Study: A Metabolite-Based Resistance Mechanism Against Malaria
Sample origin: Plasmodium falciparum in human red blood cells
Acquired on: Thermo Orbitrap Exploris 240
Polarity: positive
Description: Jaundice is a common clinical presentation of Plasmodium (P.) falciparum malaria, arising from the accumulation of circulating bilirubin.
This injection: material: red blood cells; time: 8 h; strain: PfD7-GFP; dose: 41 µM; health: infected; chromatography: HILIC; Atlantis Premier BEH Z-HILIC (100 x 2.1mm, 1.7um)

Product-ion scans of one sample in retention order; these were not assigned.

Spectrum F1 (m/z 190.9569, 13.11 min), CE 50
108.9046 = 1.00
127.6615 = 0.33
149.9306 = 0.43

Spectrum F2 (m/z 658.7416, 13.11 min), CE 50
89.6124 = 0.82
92.4942 = 0.78
143.3646 = 0.75
147.1503 = 0.82
148.4797 = 0.76
172.9727 = 0.71
616.1033 = 1.00

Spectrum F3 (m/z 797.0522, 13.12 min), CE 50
1192.9412 = 0.90
1249.3301 = 0.68
5464.8579 = 0.89
5894.4551 = 1.00

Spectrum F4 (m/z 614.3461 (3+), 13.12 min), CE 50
150.9448 = 0.91
186.1266 = 0.85
288.1833 = 0.93
431.3653 = 0.83
676.5276 = 1.00
876.6177 = 0.95

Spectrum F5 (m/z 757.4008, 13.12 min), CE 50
533.0630 = 1.00
539.8133 = 0.83

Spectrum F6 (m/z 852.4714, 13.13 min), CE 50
110.0713 = 1.00
120.0811 = 0.21
129.1020 = 0.28
173.8028 = 0.20

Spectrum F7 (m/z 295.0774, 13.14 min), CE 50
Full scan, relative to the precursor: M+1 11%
77.0184 = 0.71
175.1189 = 0.74
197.1013 = 1.00
202.9029 = 0.68

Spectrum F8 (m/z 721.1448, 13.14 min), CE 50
84.0808 = 0.51
110.0714 = 1.00
120.0808 = 0.34
173.0393 = 0.39
224.8651 = 0.30
241.2789 = 0.36

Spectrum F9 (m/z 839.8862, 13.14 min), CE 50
187.1927 = 1.00
215.7683 = 0.90
255.7484 = 1.00
344.0190 = 0.85
393.2671 = 0.99
555.7525 = 1.00

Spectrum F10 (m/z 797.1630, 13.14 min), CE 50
1227.1929 = 0.97
3001.6902 = 1.00
3668.8357 = 0.90

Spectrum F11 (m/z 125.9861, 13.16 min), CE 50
43.4710 = 0.32
54.8205 = 0.34
55.9860 = 0.34
60.4412 = 0.33
108.0446 = 1.00

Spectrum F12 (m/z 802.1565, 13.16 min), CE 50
84.0806 = 1.00
110.0714 = 0.89
206.1161 = 0.52
616.0502 = 0.50
723.4026 = 0.56
